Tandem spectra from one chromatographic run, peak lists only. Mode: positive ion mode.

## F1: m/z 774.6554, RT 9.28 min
strong (>30%): 284.293 612.593 613.594
medium (5-30%): 115.110 118.090 173.149 175.133 231.199 233.174 254.285 266.285 267.281 285.297 294.310 594.582 595.583 614.594 773.052

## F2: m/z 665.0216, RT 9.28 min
strong (>30%): 665.014
medium (5-30%): 115.111 117.091 173.153 655.994 656.500 656.998
weak (<5%): 157.123 174.156 231.196 233.179 243.175 269.714 289.240 311.225 657.160 658.472 658.979

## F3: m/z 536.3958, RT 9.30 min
strong (>30%): 115.111 117.092 173.154 175.132 231.195 233.174 291.214
medium (5-30%): 115.079 174.154 203.167 214.154 235.185 261.202 269.716 298.742 349.255 405.323 407.294

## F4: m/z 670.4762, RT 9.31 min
strong (>30%): 666.989 667.490 667.991 670.470
medium (5-30%): 115.111 214.152 231.195 272.197 301.218 658.977 659.478 668.490
weak (<5%): 173.152

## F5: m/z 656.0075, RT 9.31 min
strong (>30%): 115.112 173.155 231.197 272.194 298.739
medium (5-30%): 117.092 175.132 241.201 243.177 269.721 270.219 289.238 299.240 327.762 356.783 368.261 385.807 472.869

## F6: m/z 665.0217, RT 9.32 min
strong (>30%): 665.013
medium (5-30%): 115.111 117.090 173.153 231.196 233.173 291.214 327.763 656.001 656.501 657.003 658.474
weak (<5%): 175.132 234.178 298.742 347.278 445.312 658.977

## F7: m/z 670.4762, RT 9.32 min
strong (>30%): 666.987 667.489 667.990
medium (5-30%): 115.111 173.152 668.487
weak (<5%): 658.466 658.973

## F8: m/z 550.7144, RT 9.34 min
strong (>30%): 173.153 243.175 272.193 542.063 542.401 543.382 543.716 549.056
medium (5-30%): 115.114 117.091 214.153 231.200 286.197 301.725 311.214 544.051 547.408 548.077

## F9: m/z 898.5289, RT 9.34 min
strong (>30%): 814.571 815.072 815.571
medium (5-30%): 812.586 813.091 813.594 814.029 816.072 816.583 822.574 896.681 898.529
weak (<5%): 821.157

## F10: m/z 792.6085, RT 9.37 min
strong (>30%): 115.112 117.091 173.154 231.196 289.239
medium (5-30%): 115.075 174.156 175.133 232.198 233.173 291.217 307.246 347.278 349.261 405.316 407.299 465.341 523.386

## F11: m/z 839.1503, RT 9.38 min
strong (>30%): 115.110 157.123 173.151 231.190 249.207 289.239 801.107 801.590 814.577 815.066 815.570 831.128 835.615 836.629 837.639
medium (5-30%): 215.167 483.321 804.543

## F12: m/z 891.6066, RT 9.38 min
strong (>30%): 809.612 810.115 810.616 812.092 812.595 813.096 814.571 815.071 815.573
medium (5-30%): 115.111 117.091 173.154 811.127 813.599 814.108 888.659 889.154 889.656

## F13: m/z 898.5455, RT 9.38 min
strong (>30%): 814.569 815.071 815.572
medium (5-30%): 812.595 813.092 813.595 816.074 823.065 896.673
weak (<5%): 812.092 814.094

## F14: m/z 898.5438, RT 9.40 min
strong (>30%): 814.571 815.073 815.574
medium (5-30%): 812.606 813.101 816.079 816.565 896.673
weak (<5%): 812.092 817.096 823.565

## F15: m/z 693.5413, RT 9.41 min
strong (>30%): 693.532
medium (5-30%): 115.110 117.087 139.113 173.153 233.176 243.178 261.110 278.282 336.782 349.332 470.342 522.851 563.014 685.548 687.189 691.148 691.574

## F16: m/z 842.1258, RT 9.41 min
strong (>30%): 838.634 839.139 839.637 840.140
medium (5-30%): 115.112 116.117 117.091 173.154 174.159 175.132 231.196 233.173 272.196 369.258 814.568 815.073 830.607 842.115

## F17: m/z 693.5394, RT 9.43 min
strong (>30%): 693.530
medium (5-30%): 157.123 173.154 231.198 291.218 365.143 685.019 686.014 687.495 691.533
weak (<5%): 115.111 117.092 259.215 269.722 301.222 369.261 685.523 688.002

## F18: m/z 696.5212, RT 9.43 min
strong (>30%): 693.534 694.035 694.535
medium (5-30%): 115.111 117.091 173.152 231.197 233.174 427.305 685.012 685.520 686.038 693.169
weak (<5%): 175.130 185.137 331.737 357.280 693.397

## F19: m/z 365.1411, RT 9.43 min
strong (>30%): 129.979 145.168 160.033 163.073 302.715 343.975

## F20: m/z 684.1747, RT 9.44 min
strong (>30%): 117.091 447.286 505.337 621.415 676.501 677.818 678.154 681.848 682.177 682.515 684.168
medium (5-30%): 115.111 233.175 365.133 389.252 506.344 563.377 676.174

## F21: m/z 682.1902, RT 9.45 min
strong (>30%): 115.112 117.090 175.133 365.138 389.252 409.270 447.288 467.307 505.342 563.383 621.411 676.182 676.503 676.845 677.828 678.156 678.826 679.468

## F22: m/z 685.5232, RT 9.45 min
strong (>30%): 108.087 117.093 233.178 563.374 677.819 678.157 682.178 682.510 683.500 683.833
medium (5-30%): 115.075 173.153 289.238 676.498 678.487 679.466 681.846 682.855

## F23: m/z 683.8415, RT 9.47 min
strong (>30%): 115.075 117.092 173.155 175.133 233.175 621.419 678.158 679.461 681.843 682.181
medium (5-30%): 157.123 176.135 467.307 505.333 676.173 676.837 677.831 680.469

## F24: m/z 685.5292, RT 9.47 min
strong (>30%): 117.090 173.155 175.132 676.840 678.157 679.463 682.182 682.511 682.846 683.497 683.832
medium (5-30%): 233.175 389.251 447.291 563.377 621.418 678.485 681.850

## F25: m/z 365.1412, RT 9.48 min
strong (>30%): 365.137
weak (<5%): 151.095 214.966 243.100

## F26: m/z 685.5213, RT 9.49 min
strong (>30%): 173.154 682.178 683.498 683.834
medium (5-30%): 115.111 117.090 175.133 231.196 327.760 447.292 563.380 676.841 677.820 678.155 679.462 680.464 681.838 682.508

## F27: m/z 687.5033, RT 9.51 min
strong (>30%): 115.112 117.090 173.153 233.178 269.721 389.248 447.290 679.466 683.495 683.833 684.168 684.498 685.021 685.148 685.509 685.820
medium (5-30%): 231.194 505.333

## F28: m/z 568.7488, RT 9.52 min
strong (>30%): 173.155 233.174 243.174 561.079 561.747 566.758 567.088
medium (5-30%): 117.091 185.135 214.155 231.192 272.196 330.243 349.256 561.418 562.727 563.063 563.394

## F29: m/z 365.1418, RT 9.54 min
strong (>30%): 106.035 158.966 243.097 301.153 363.219 363.306

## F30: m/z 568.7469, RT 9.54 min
strong (>30%): 173.152 231.194 233.173 561.079 561.413 561.745 562.732 566.754 567.089 568.739
medium (5-30%): 214.155 243.175 269.713 301.716 330.238 342.254 559.749 560.097

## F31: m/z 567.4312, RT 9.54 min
strong (>30%): 115.111 117.091 173.154 214.154 231.193 243.176 269.721 272.192 301.217 322.908 330.231 559.424 559.759 560.094 561.081 561.415 562.729 565.437

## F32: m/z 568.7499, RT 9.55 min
strong (>30%): 561.078 561.412 566.756 567.087
medium (5-30%): 115.113 173.155 174.156 214.157 231.195 233.173 243.175 269.719 272.198 301.218 561.748 562.079 562.728 563.397

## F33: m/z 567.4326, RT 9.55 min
strong (>30%): 117.090 173.153 214.157 231.195 233.176 269.719 559.428 559.760 561.080 561.414 561.752 562.731 563.065 565.770
medium (5-30%): 115.112 243.175 560.100 565.102

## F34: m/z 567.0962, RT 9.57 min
strong (>30%): 561.079 561.413 561.749 567.088
medium (5-30%): 117.093 173.153 185.135 214.153 233.174 269.716 272.198 559.427 559.758 562.732 563.064 563.400 565.098 565.437

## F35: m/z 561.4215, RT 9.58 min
strong (>30%): 117.089 173.152 175.133 231.198 233.174 269.721 272.200 298.747 327.764 559.424 559.762 561.413
medium (5-30%): 214.158 243.173 289.235 291.215 307.246 356.784

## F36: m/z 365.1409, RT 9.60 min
strong (>30%): 114.059 149.029 243.099 252.871 260.866 320.289 325.186

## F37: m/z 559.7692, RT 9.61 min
strong (>30%): 115.112 117.091 173.153 233.175 269.717 291.215 298.738 327.762
medium (5-30%): 185.132 214.153 231.196 232.184 301.217 330.242 343.897 347.278 359.261 385.798

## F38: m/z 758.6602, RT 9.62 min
strong (>30%): 266.283 284.296 312.325 596.595 597.602
medium (5-30%): 173.156 174.159 234.178 243.170 274.154 285.293 313.324 328.749 362.257 578.588 579.591 598.616 755.555

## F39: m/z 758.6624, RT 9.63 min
strong (>30%): 312.327 596.598
medium (5-30%): 125.136 214.159 243.174 250.163 266.284 282.239 284.305 368.255 578.578 579.595 597.602 598.615 725.638 756.524 757.012 757.053

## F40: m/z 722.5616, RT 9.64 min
strong (>30%): 722.551
medium (5-30%): 115.113 117.091 173.154 174.160 175.131 203.163 215.155 231.195 299.252 331.248 429.294 434.960 443.226 642.226 714.040 714.538 715.514

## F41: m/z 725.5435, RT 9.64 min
strong (>30%): 722.550 723.054 723.554 725.533
medium (5-30%): 115.111 117.090 159.133 173.151 175.139 231.196 269.725 308.247 359.259 510.055 714.034 714.539 715.040 722.677

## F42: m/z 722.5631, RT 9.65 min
strong (>30%): 722.556
medium (5-30%): 117.092 173.154 175.132 231.195 233.175 714.022 714.538 717.012
weak (<5%): 115.111 119.097 174.156 175.158 176.133 269.725 298.743 387.278 719.532

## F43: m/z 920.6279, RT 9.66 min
strong (>30%): 838.633 839.140 839.640 841.115 841.615 842.117 842.618 843.594 844.092
medium (5-30%): 115.113 173.154 231.198 233.174 840.144 843.114 844.595 845.110 917.681

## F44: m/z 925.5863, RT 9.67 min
strong (>30%): 843.592 844.094 844.593 922.011
medium (5-30%): 173.154 214.156 841.107 841.612 842.118 842.617 845.098 923.016
weak (<5%): 839.144 846.096

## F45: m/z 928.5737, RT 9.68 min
strong (>30%): 843.590 844.093 844.594
medium (5-30%): 843.109 845.096 845.593 846.096 849.597 851.586
weak (<5%): 843.844 844.229 852.083

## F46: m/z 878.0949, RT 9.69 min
strong (>30%): 843.595 844.088 844.593 878.084
medium (5-30%): 115.108 250.112 843.673 844.426 845.092 845.597 852.577 854.573 858.089 859.567 874.595 874.658 875.145 876.141

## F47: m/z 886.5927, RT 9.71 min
strong (>30%): 843.591 844.089 844.589 886.580
medium (5-30%): 173.156 266.145 533.266 799.986 844.479 845.099 845.576 846.105 851.572 852.087 860.538 860.580 861.563 883.626

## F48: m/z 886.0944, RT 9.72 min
strong (>30%): 843.591 844.090 844.590
medium (5-30%): 113.068 116.081 290.729 739.522 799.529 843.972 844.180 845.089 845.604 845.902 851.586 860.557 861.553 882.641 883.644

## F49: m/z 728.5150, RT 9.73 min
strong (>30%): 725.029 725.533 726.033 728.513
medium (5-30%): 173.153 726.536
weak (<5%): 243.175

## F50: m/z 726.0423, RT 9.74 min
strong (>30%): 722.554 723.058 723.556 726.036
medium (5-30%): 115.111 117.092 173.154 175.133 231.194 429.273 714.035 714.540 724.054
weak (<5%): 715.538

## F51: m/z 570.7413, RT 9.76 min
strong (>30%): 568.406 568.740 569.076
medium (5-30%): 115.111 117.091 173.153 185.133 214.156 243.175 272.196 301.218 561.414 561.747 562.732 563.066 563.395 567.090 567.422

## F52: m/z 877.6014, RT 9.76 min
strong (>30%): 843.591 844.098 844.597 877.588
medium (5-30%): 97.077 478.361 666.649 711.701 783.140 845.093 845.603 846.121 855.801 859.067 873.652 874.102 874.116 876.085

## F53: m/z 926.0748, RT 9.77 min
strong (>30%): 841.113 841.614 843.592 844.094 844.594
medium (5-30%): 115.110 173.153 445.315 842.117 842.616 845.091 845.588 922.011 923.009 923.541 924.022
weak (<5%): 846.099

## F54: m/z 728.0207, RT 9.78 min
strong (>30%): 725.032 725.530 726.034 728.010
medium (5-30%): 173.152 231.195
weak (<5%): 115.111 243.178 716.511 724.059 724.556

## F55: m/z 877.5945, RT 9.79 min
strong (>30%): 843.590 844.096 844.592 877.584
medium (5-30%): 242.924 843.869 845.093 845.598
weak (<5%): 115.113 175.953 305.085 443.251 619.501 728.490 844.382 851.561 875.367 875.573

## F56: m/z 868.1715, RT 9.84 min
strong (>30%): 868.166
medium (5-30%): 108.084 157.121 173.151 214.969 232.185 236.903 243.944 291.207 347.275 365.281 429.278 716.184 774.728 796.623 817.657 841.224 864.091

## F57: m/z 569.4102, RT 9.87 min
strong (>30%): 173.154 214.155 243.175 272.197 561.078 561.411 561.747 562.730 563.064 566.753 567.087 567.424 569.411
medium (5-30%): 115.113 117.091 233.174 301.218 567.757

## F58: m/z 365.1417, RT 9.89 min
strong (>30%): 158.963 226.955 243.106 252.871 269.719 290.970 347.176

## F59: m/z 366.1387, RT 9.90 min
strong (>30%): 365.135 366.140
weak (<5%): 365.194

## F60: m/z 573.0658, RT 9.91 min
strong (>30%): 232.123 247.049 249.059 567.391 570.058 570.389 570.720 571.057
medium (5-30%): 175.072 202.104 231.130 233.173 261.137 388.215 540.500 566.725 567.723 568.059

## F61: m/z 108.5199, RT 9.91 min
strong (>30%): 99.512
medium (5-30%): 90.508 97.516 98.015 100.514 108.517
weak (<5%): 98.510 98.963

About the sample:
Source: Homo sapiens
MS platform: maXis
Study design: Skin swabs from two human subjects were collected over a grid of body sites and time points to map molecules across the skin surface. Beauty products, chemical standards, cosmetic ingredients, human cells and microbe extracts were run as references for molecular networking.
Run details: material: skin swab
Study: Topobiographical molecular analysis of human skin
